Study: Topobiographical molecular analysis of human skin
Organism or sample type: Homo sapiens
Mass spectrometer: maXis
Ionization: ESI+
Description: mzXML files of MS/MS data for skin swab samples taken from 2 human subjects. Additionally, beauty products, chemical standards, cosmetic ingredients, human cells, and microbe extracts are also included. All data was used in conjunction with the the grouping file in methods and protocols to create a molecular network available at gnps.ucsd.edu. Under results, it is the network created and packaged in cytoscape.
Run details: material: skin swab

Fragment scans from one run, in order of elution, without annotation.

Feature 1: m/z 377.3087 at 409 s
m/e       Int.
99.1134   68
105.0343  61
107.0735  72
114.0996  54
128.1499  56
133.0838  535
134.0868  86
144.0782  63
151.0969  150
177.0914  185
177.1073  245
178.1171  84
183.0974  54
184.2128  58
195.1209  1000
196.1248  126
196.1657  54
208.1328  58
230.1553  63
233.1116  63
279.0944  58
294.1216  56

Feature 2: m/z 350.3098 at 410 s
m/e       Int.
127.1493  43
133.0839  164
151.0950  1000
152.1002  75
241.1540  32
333.2968  302
334.3068  56

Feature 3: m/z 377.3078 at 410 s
m/e       Int.
89.0600   60
97.9628   60
107.0671  76
111.1170  60
113.1283  79
114.1335  73
125.1328  63
127.1463  73
133.0848  317
151.0946  213
173.1374  70
177.1078  124
183.2120  124
186.1200  70
195.1209  1000
228.8782  63
239.2405  102
250.0900  92
276.0899  60
304.2209  76
337.1026  86
375.2692  79

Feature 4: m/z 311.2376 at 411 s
m/e       Int.
147.0983  412
153.0900  510
177.1631  490
181.0879  373
232.1048  490
235.2351  431
259.1757  471
277.0719  451
309.1277  1000
309.1999  510

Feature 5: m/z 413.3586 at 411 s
m/e       Int.
97.1027   95
131.0822  127
133.0985  181
145.0991  175
159.1148  319
171.1159  80
173.1347  115
177.0895  118
178.1265  83
187.1475  95
201.1639  98
215.1797  110
217.1904  80
219.1685  80
227.1764  124
243.2036  80
258.9963  89
261.2560  86
395.2865  124
395.3640  1000
396.3707  192
411.3601  145

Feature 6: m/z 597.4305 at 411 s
m/e       Int.
133.0836  928
177.1104  730
183.0971  261
183.2083  513
221.1370  387
222.1397  369
227.2334  469
265.1582  595
271.2654  550
301.1422  252
309.1843  541
311.2201  243
315.2872  513
327.1954  261
365.1912  270
397.2371  433
413.3781  279
415.2493  1000
415.3730  387
469.1330  216
509.4052  397
595.3540  315

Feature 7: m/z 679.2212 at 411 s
m/e       Int.
97.0984   56
123.0851  56
149.0680  47
150.0620  62
184.0713  51
207.0497  58
225.1247  51
227.1182  51
245.1312  47
280.1912  62
325.7557  47
337.1047  460
337.1680  60
338.1072  229
353.1671  56
365.1350  1000
365.2330  75
366.1388  227
455.2336  51
486.2223  54
636.4034  54
677.4667  71

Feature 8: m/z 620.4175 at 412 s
m/e       Int.
133.0825  382
163.0756  513
201.1139  303
230.1520  342
245.9287  289
261.1091  513
265.2115  369
270.0316  316
305.1646  289
311.2166  355
311.2447  316
312.2521  303
318.2105  303
321.1539  303
348.2906  289
365.1227  790
366.2101  355
384.7469  329
414.2675  303
534.3401  329
600.4626  461
617.4891  1000

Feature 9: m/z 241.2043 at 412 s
m/e       Int.
93.0690   182
95.0829   173
105.0318  364
109.0990  312
111.1151  168
121.0998  330
123.1160  244
125.0951  128
135.1154  503
139.1119  190
139.1457  202
149.1310  318
153.1246  199
157.1579  131
163.0736  230
163.1461  159
167.1422  148
181.1569  134
185.1503  128
205.1934  1000
206.1964  261
223.2040  401

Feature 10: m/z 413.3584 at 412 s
m/e       Int.
109.1003  172
119.0843  102
131.0860  135
133.1023  102
143.0823  184
147.0766  111
159.1145  295
177.0870  221
177.1232  172
179.1799  107
199.1566  115
201.1675  102
213.1620  131
255.2113  143
273.2528  115
279.1606  107
301.2907  107
322.0490  111
353.3127  143
395.3629  1000
411.2302  275
411.3547  160

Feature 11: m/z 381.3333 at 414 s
m/e       Int.
111.1143  397
123.1139  397
144.0901  460
145.1008  778
145.1205  413
147.1161  1000
160.1193  397
167.0803  540
171.0119  460
171.1173  651
196.1211  603
201.1637  714
205.0294  429
215.1757  397
227.1819  397
241.1910  587
244.2140  413
255.2074  714
275.2701  746
282.2465  524
369.1191  429
373.2099  651

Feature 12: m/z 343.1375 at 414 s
m/e       Int.
105.0324  582
144.9936  70
145.0152  70
145.1014  64
149.0968  64
157.1010  73
163.0739  1000
164.0718  134
175.1445  70
186.1309  80
203.0472  73
252.1631  86
255.0950  96
260.2138  77
263.0824  70
264.1767  73
301.1439  70
307.2580  89
311.2204  105
315.0587  70
324.3614  163
325.3700  73

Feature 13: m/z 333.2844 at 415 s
m/e       Int.
105.0323  307
107.0778  52
119.0829  42
127.1507  46
133.0858  91
136.1202  42
137.0938  44
145.9646  44
147.9095  42
149.0577  1000
150.0616  193
151.0956  199
152.0657  44
152.0951  44
161.1272  46
189.1618  56
200.1619  46
295.0322  48
297.2554  44
313.2497  44
316.1921  46
331.2544  46

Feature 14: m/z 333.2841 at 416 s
m/e       Int.
105.0322  297
119.0810  80
123.1115  39
127.1481  37
133.0834  142
149.0577  1000
149.1330  39
150.0623  176
151.0939  540
152.0999  43
153.1266  37
164.9871  36
217.1909  36
253.0854  49
275.2016  43
275.7032  36
312.1431  43
326.1827  45
331.1205  43
331.2978  36

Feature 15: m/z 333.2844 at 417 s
m/e       Int.
105.0317  501
128.1498  59
131.0809  76
133.0829  129
135.0831  62
135.1250  88
149.0580  1000
149.1331  65
150.0620  223
151.0954  399
152.0976  94
161.1334  76
163.1130  70
163.1486  82
170.0175  67
240.1761  79
249.9075  70
258.1555  88
265.0044  65
271.2418  62
274.2297  67
293.0210  65

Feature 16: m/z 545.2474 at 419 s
m/e       Int.
95.0837   393
142.9363  885
163.0725  361
169.1244  442
230.0497  361
241.1971  377
246.1378  426
273.1781  574
293.2083  377
337.0979  557
441.3235  590
450.2970  377
465.3252  492
466.3213  377
466.4114  557
467.4133  377
482.1453  393
509.3447  377
529.3906  426
542.4944  574
543.3578  705
543.5054  1000

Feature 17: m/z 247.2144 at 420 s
m/e       Int.
89.0562   46
103.0731  92
115.0721  48
117.0881  94
121.0961  52
135.0762  44
145.0989  50
145.1203  44
149.1308  46
151.1460  48
159.1384  52
164.9873  50
167.1137  48
173.1269  54
173.1583  46
191.1826  46
199.1340  56
209.1816  46
213.1330  52
229.2156  1000
230.2186  203
237.0253  50

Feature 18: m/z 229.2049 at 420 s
m/e       Int.
95.0846   277
97.1027   258
101.0572  413
103.0746  1000
109.1003  239
117.0892  735
125.0946  290
131.1032  374
139.1103  277
145.1192  348
145.9262  265
149.1297  323
153.1294  310
159.1371  284
173.1518  335
181.9472  271
187.1742  303
188.1705  265
191.1600  213
191.1806  465
205.1762  232
209.1909  265

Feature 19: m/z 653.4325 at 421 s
m/e       Int.
111.1164  39
141.1602  45
145.1013  42
261.2185  40
321.1027  39
325.1909  47
337.1026  1000
338.1048  168
350.3292  40
353.2655  44
355.2809  61
365.1318  215
366.1340  39
377.2054  40
396.1949  44
451.3102  39
469.3271  48
499.8101  39
588.0455  47
645.4542  39
650.4080  50
651.4450  47

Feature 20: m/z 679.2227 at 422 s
m/e       Int.
163.0776  41
171.1367  51
183.1188  51
184.0725  47
229.1218  41
235.1253  41
245.1376  45
251.1254  41
265.1794  45
287.2304  43
337.1031  631
338.1061  144
352.2424  49
364.2916  41
365.1347  1000
366.1366  259
367.1388  51
395.3604  45
403.3382  47
629.4235  47
676.4507  49
677.4149  71

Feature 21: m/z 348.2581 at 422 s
m/e       Int.
113.0570  57
133.0848  228
134.0819  50
140.1133  55
141.1649  93
147.1104  50
149.0565  62
151.0951  1000
152.0979  67
183.2085  102
199.0751  57
239.1421  52
271.2599  97
295.2408  52
303.2195  50
311.2168  57
325.2036  67
329.2676  57
333.2991  349
334.2959  55
335.6950  57
346.2383  50

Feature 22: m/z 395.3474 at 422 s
m/e       Int.
117.0665  38
119.0858  36
125.1318  36
133.0847  214
134.0855  37
143.0828  38
145.1005  110
147.1143  67
151.0954  46
151.1455  36
159.1158  125
173.1293  47
177.1118  168
195.1210  680
196.1230  76
199.1460  45
213.1628  48
227.2352  43
241.1910  41
271.2610  71
377.3246  1000
378.3278  213

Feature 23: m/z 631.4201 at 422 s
m/e       Int.
106.0740  46
133.0842  58
174.1388  41
230.1644  41
261.1077  385
262.1128  78
287.0848  61
337.1017  132
365.1317  41
385.1648  50
395.3599  63
409.1248  183
410.1230  83
443.3638  56
507.2021  99
508.2049  101
590.2802  41
601.4618  45
622.7795  41
628.2021  43
629.2352  1000
629.4557  55

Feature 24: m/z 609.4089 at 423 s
m/e       Int.
133.0822  99
145.0983  73
147.1143  73
159.1154  105
163.0744  251
175.0946  86
222.1142  71
256.2109  84
311.2534  109
312.2500  90
355.2787  73
365.1419  73
367.1434  88
395.3657  1000
396.3694  263
427.1752  114
429.3723  103
447.3832  84
531.3885  146
532.3924  90
600.9189  120
601.4233  84

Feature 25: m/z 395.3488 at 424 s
m/e       Int.
95.0844   187
105.0676  177
131.0844  150
133.0845  319
143.0845  179
145.1005  224
147.1129  172
159.1151  314
173.1318  314
177.1109  155
195.1202  1000
196.1232  214
199.1445  217
201.1648  162
241.1951  284
255.2081  284
261.2539  155
275.2690  162
301.2888  147
327.3045  192
377.3222  937
378.3292  202

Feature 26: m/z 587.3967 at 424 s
m/e       Int.
102.0683  301
124.0819  280
133.0833  613
175.0917  258
177.1095  473
225.0352  301
249.1428  269
256.2616  516
311.2519  548
327.7611  269
337.1080  355
353.1943  258
353.2242  269
365.1320  290
397.2457  258
411.3715  376
416.2690  269
578.9105  1000
579.4108  495
579.9074  409
582.8737  269
585.3783  387

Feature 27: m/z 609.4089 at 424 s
m/e       Int.
112.1182  97
133.0987  174
143.0894  112
222.2256  101
256.2609  403
267.1596  120
268.1726  101
299.2442  101
311.2478  384
312.2615  155
365.1292  171
371.7783  101
395.3659  860
396.3680  376
411.3596  229
412.3611  124
429.3716  248
447.3819  225
526.4285  236
527.4293  205
531.3840  1000
532.3954  202

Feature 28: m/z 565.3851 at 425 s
m/e       Int.
124.0803  272
133.0839  495
135.1014  141
177.1082  288
221.1349  174
225.1067  223
233.0808  158
311.2495  206
325.1993  201
337.0965  185
352.2576  141
442.2912  152
464.9779  141
465.7613  158
556.8975  1000
557.3976  234
557.8983  266
558.4064  141
559.3791  185
559.8711  163
563.3389  245
563.3862  168

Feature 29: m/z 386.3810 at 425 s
m/e       Int.
130.1583  77
147.0089  81
147.0692  93
207.0468  81
260.9644  81
273.1605  81
277.2900  85
290.0809  77
299.1443  93
303.2572  77
305.0672  81
317.1048  77
324.3590  89
338.3774  109
342.2135  93
343.1962  77
346.7152  81
350.3660  77
362.1730  81
368.3861  1000
369.3940  399
370.3879  81

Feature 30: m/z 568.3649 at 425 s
m/e       Int.
89.0617   82
111.1183  91
133.0846  271
149.0581  88
173.1293  88
184.8931  85
285.2778  85
306.7432  85
361.2731  101
550.5927  95
556.8916  418
557.0917  131
557.3973  141
557.8978  203
559.3687  203
559.8799  118
560.3727  111
565.4080  703
565.5089  88
565.9109  1000
566.3676  91
566.4120  480

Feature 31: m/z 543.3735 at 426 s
m/e       Int.
124.0806  61
133.0822  194
134.0867  79
177.1110  65
189.1729  61
229.1339  72
239.1482  61
285.2811  79
309.6825  50
327.1928  61
337.1028  112
436.7848  94
480.2464  50
481.2639  50
526.3740  77
534.8829  1000
535.3843  669
535.8833  253
536.3845  59
537.3635  290
540.4337  59
541.3959  68

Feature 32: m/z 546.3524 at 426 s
m/e       Int.
133.0864  105
134.0867  94
191.1826  70
197.2224  89
227.1219  97
228.1418  86
252.1630  67
301.0596  67
316.8610  65
337.0998  116
366.1419  65
384.2384  65
384.7433  65
437.2743  92
534.8841  404
535.3841  550
535.8794  229
537.3567  181
537.8660  199
543.3930  1000
543.8973  887
544.3969  253

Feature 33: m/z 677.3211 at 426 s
m/e       Int.
149.0562  80
163.0735  52
176.1563  40
221.0685  66
229.1489  40
232.1532  46
245.1606  38
251.0466  40
251.1727  38
329.3000  40
331.2809  37
333.2298  37
337.1020  670
338.1054  89
348.2707  40
365.1346  1000
366.1371  136
378.2583  46
557.3990  70
558.3950  58
577.4186  38
597.4562  46

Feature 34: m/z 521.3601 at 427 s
m/e       Int.
102.0644  64
133.0852  56
177.1104  81
198.2307  57
241.2467  51
307.2629  62
317.7041  70
330.3020  57
333.1905  57
352.2523  73
372.2889  57
377.2131  65
414.7581  84
417.7473  67
505.3593  51
512.8699  1000
513.3693  665
513.8714  516
514.3704  87
515.3491  392
515.8523  147
516.3493  60

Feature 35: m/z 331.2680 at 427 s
m/e       Int.
95.0818   58
105.0330  209
106.0361  38
109.0999  54
110.1034  39
111.1186  53
123.1140  51
125.1318  49
149.0583  1000
150.0631  136
151.1480  41
209.1214  39
221.2254  41
239.2345  163
240.2412  90
257.2405  54
258.2506  39
297.2463  39
313.2733  434
314.2780  71
323.1777  39
329.2368  53

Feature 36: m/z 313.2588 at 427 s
m/e       Int.
97.0970   96
105.0336  223
121.0600  100
122.9927  92
123.1140  87
125.9694  105
127.0742  114
135.1133  96
149.0580  1000
150.0598  96
163.1412  87
172.0171  100
175.1420  92
179.1056  92
195.1007  109
225.1131  87
235.1529  96
235.2078  109
244.1738  105
257.2435  100
270.9509  92
293.2698  109

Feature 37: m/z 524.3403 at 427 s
m/e       Int.
125.0918  95
147.1322  102
221.1356  153
223.0477  99
232.1413  99
299.2377  150
303.1920  99
365.1289  102
421.2392  117
472.3690  120
512.8679  646
513.3752  507
513.8719  164
515.3458  657
515.4206  106
515.8487  142
521.2123  412
521.2506  139
521.3801  1000
521.8878  901
522.2231  106
522.3840  350

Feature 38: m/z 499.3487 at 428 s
m/e       Int.
89.0588   32
177.1097  71
221.1357  69
254.1401  44
261.1053  53
285.2835  34
329.3063  39
365.1404  38
392.7437  44
393.2456  40
395.2261  43
419.2164  32
447.3342  32
482.3418  37
490.8574  1000
491.3583  449
491.8616  195
492.3611  34
492.8584  40
493.3333  208
493.8344  105
494.3452  36

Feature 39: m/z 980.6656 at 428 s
m/e       Int.
133.0826  622
135.0808  676
180.0886  703
191.1469  622
196.0877  595
210.1050  811
245.1438  649
256.0517  595
289.1238  703
303.2022  595
349.7096  595
359.2358  595
465.3430  676
473.3413  649
489.5030  622
494.2916  730
497.3684  595
587.1876  595
724.4314  703
861.4433  676
872.1256  649
963.6946  1000

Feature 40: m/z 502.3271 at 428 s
m/e       Int.
124.0798  153
133.0835  157
146.0945  173
243.1485  131
265.1581  157
267.1515  118
276.1526  118
285.2790  105
353.2281  115
393.2425  99
395.2293  121
482.3911  147
490.8547  1000
491.3579  786
491.8586  272
492.3775  131
493.3346  454
493.8347  230
494.3355  109
499.3716  700
499.8689  792
500.3735  358

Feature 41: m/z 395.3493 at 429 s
m/e       Int.
105.0689  268
107.0844  212
117.0672  142
119.0834  191
123.1151  158
131.0849  279
133.1001  649
145.1002  1000
146.1016  254
147.1147  382
159.1160  668
160.1196  236
161.1317  154
173.1305  349
199.1473  194
213.1612  201
227.1770  159
241.1947  358
247.2381  142
255.2093  246
275.2716  256
289.2861  286

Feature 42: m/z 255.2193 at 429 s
m/e       Int.
95.0843   145
97.0650   165
97.0998   142
109.1000  245
111.0813  355
111.1168  145
121.1011  213
123.1151  148
135.1153  536
137.1309  181
139.1080  213
149.1309  436
153.1242  197
163.0732  197
163.1477  552
167.1393  242
177.1608  142
185.1529  142
195.2104  155
219.2090  1000
220.2142  206
237.2208  358

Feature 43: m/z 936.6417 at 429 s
m/e       Int.
107.0816  207
128.0576  198
129.0539  198
130.1562  233
134.0903  215
175.0918  198
274.2528  215
289.1643  198
325.2716  284
365.1370  284
388.2161  215
395.3652  1000
610.3337  198
617.5407  207
639.0485  224
674.2960  250
681.0657  198
682.5712  224
687.5512  259
908.7280  207
919.6550  215
920.6593  483

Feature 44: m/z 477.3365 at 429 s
m/e       Int.
116.0531  77
133.0843  236
216.1890  77
241.1612  77
254.1400  74
276.1526  93
304.6926  71
306.2458  74
342.2139  77
362.2231  102
371.2260  74
432.7478  80
438.8114  71
457.3379  96
462.4012  85
468.8428  1000
469.3413  404
469.8417  264
470.3423  154
471.3212  354
471.7681  74
471.8242  269

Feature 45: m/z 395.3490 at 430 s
m/e       Int.
105.0678  552
107.0833  233
131.0844  465
133.0988  564
134.1040  250
137.1305  203
145.0993  1000
146.1032  247
147.1145  517
149.1293  206
157.0970  276
159.1157  727
173.1304  506
175.1473  256
185.1321  236
199.1478  201
213.1661  256
215.1736  320
241.1929  474
247.2406  346
255.2066  250
283.2423  209

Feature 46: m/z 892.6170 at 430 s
m/e       Int.
131.0833  162
133.0864  387
155.1087  133
161.1184  150
177.1095  173
219.1277  145
221.1273  133
285.2749  197
309.1905  226
316.2915  139
319.1833  139
435.2904  139
492.3575  139
497.2886  197
531.7471  133
570.8220  150
598.0434  133
640.4366  139
875.6246  1000
876.6343  272
883.4292  150
889.5297  150

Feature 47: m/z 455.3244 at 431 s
m/e       Int.
95.0856   92
116.0574  61
133.0814  118
177.1083  104
243.1494  64
283.2514  61
325.2873  76
330.7339  61
340.7097  94
348.7189  87
349.2227  68
351.1930  156
417.3298  73
438.3153  130
439.3625  76
446.8308  1000
447.3312  274
447.8235  118
448.3416  156
449.3062  354
449.8094  281
453.3327  125

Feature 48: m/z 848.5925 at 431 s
m/e       Int.
133.0839  278
161.1271  66
177.1117  170
221.1342  106
223.1483  56
241.2495  79
285.2764  210
293.1775  95
309.1818  56
329.3000  127
353.2064  118
397.2427  56
427.2056  68
549.4335  58
635.3859  77
743.5432  85
831.6005  1000
832.6110  330
833.5970  95
834.6157  64
845.1581  62
846.5582  58

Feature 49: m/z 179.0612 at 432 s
m/e       Int.
89.0355   84
90.0449   44
91.0522   48
96.9617   48
103.0487  34
104.0523  40
107.0425  48
118.0364  72
121.0992  48
130.9671  42
132.0524  48
133.0647  157
134.0624  74
139.0117  48
147.0403  50
149.0263  48
161.0582  1000
162.0624  231
177.0862  66

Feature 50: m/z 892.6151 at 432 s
m/e       Int.
101.0545  577
127.1457  442
177.1100  442
211.0944  558
219.0157  442
269.1568  577
285.2725  423
361.1863  538
410.0818  423
443.3358  423
463.3162  500
523.8358  481
560.2828  423
592.2953  538
601.3488  462
631.4216  442
831.5994  635
837.5402  442
873.4700  423
875.6437  558
876.6403  885
889.5390  1000

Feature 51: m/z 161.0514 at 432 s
m/e       Int.
89.0396   48
90.0363   46
101.0385  53
103.0529  53
105.0322  427
105.0667  77
117.9584  50
118.0253  67
118.0409  58
133.0637  1000
134.0653  156
141.0916  50

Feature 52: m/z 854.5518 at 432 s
m/e       Int.
114.0909  151
135.1177  171
141.1601  151
162.0533  185
222.1427  157
233.1143  171
281.1771  301
301.2043  212
307.2589  246
323.2809  164
377.1713  164
437.2885  260
470.3697  178
477.2072  164
526.2593  178
559.2479  157
578.4900  164
850.6405  1000
851.5367  246
851.6347  192
852.6021  274
852.6578  185

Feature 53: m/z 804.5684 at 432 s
m/e       Int.
109.1004  114
133.0842  315
175.0928  133
177.1125  277
221.1349  99
265.1609  159
285.2761  111
286.2754  97
309.1861  102
311.1867  161
329.1935  145
329.3027  159
330.3067  100
355.2299  90
397.2359  170
471.2336  93
547.4003  195
548.4021  183
787.5765  1000
788.5797  356
789.5790  85
801.4868  90

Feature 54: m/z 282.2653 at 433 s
m/e       Int.
97.0998   193
107.0835  246
109.1014  149
111.0779  149
111.1150  236
114.0896  266
121.0994  268
123.1158  241
128.1072  168
135.1156  215
149.1310  178
177.1626  217
184.1674  163
191.1759  188
198.1848  183
212.1972  156
226.2156  151
243.2304  551
247.2403  1000
248.2455  193
265.2510  754
266.2532  246

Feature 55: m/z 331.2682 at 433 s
m/e       Int.
95.0834   125
97.1019   33
105.0324  161
109.0983  126
111.1164  46
117.0898  36
123.1156  127
125.1315  100
137.1303  75
149.0585  558
221.2234  76
239.2347  512
240.2375  83
257.2467  148
258.2465  42
311.1816  35
313.2713  1000
314.2742  154
315.0655  32
315.2774  82

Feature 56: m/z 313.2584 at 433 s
m/e       Int.
92.0243   97
105.0308  405
109.1011  163
118.0750  106
135.0433  414
149.0581  1000
158.0767  101
161.0950  238
162.0906  106
163.1181  137
177.0889  520
239.2356  220
240.2439  110
257.2473  260
258.2491  123
271.2206  159
275.2051  106
275.2492  119
280.1946  123
282.1682  101
311.1633  595
311.3570  106

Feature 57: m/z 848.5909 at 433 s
m/e       Int.
112.0235  612
131.0491  531
221.1363  551
285.1886  490
286.2842  551
288.2909  490
293.1781  490
306.9106  571
350.7475  571
380.2327  653
493.2399  510
507.3386  877
515.1744  551
521.3515  531
522.3520  755
565.3580  612
570.3990  571
592.4648  1000
831.5944  571
832.6165  571
845.4936  571
846.5419  551

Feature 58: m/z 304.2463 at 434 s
m/e       Int.
113.0585  1000
145.0806  605
243.2300  488
268.1564  465
285.1819  465

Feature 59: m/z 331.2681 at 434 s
m/e       Int.
97.9667   51
105.0328  427
107.0796  51
111.1184  51
123.1138  61
131.0878  61
137.1335  109
139.1102  74
149.0574  1000
149.1502  51
150.0613  160
155.1780  56
219.2159  61
222.2320  59
239.2337  257
240.2347  53
273.1411  51
293.2253  51
313.2698  323
313.6662  56
314.2732  61
315.2860  56

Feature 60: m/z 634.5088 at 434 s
m/e       Int.
117.0662  103
137.0543  91
221.1098  86
223.1306  86
299.1858  99
303.2229  95
304.2588  625
305.2687  185
311.1466  99
337.1006  284
340.2013  99
349.2681  140
353.2618  1000
354.2655  304
418.2794  91
432.3467  123
449.3039  99
550.3655  280
551.4053  91
555.3718  91
579.3896  99
632.4415  136

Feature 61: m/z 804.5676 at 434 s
m/e       Int.
154.0730  313
190.1175  253
227.1219  253
239.0621  253
245.0753  265
247.1400  253
284.3030  253
311.1852  253
317.1983  313
317.2538  253
328.2437  253
363.2297  277
373.2789  265
433.3435  277
460.2019  325
465.2969  325
521.3433  410
559.4268  265
583.4645  265
787.5738  1000
788.5678  337
799.5147  301

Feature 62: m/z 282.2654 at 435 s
m/e       Int.
95.0851   245
109.1003  173
111.1151  363
114.0894  333
121.0973  249
123.1150  177
125.0964  224
125.1300  295
128.1030  329
135.1154  333
139.1098  262
149.1288  274
151.1462  173
156.1374  380
165.1622  181
177.1631  219
226.2125  367
243.2275  591
247.2390  1000
248.2456  241
265.2492  991
266.2530  215

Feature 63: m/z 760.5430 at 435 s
m/e       Int.
111.0722  130
133.0861  193
155.1853  141
177.1086  198
202.1640  130
221.1367  229
241.2710  151
329.3068  198
337.1049  203
340.1717  135
347.2819  151
365.1317  239
418.3726  146
467.2357  141
469.3697  135
471.3272  177
474.2842  156
523.5671  156
547.3305  182
742.8038  151
743.5479  1000
744.5571  333
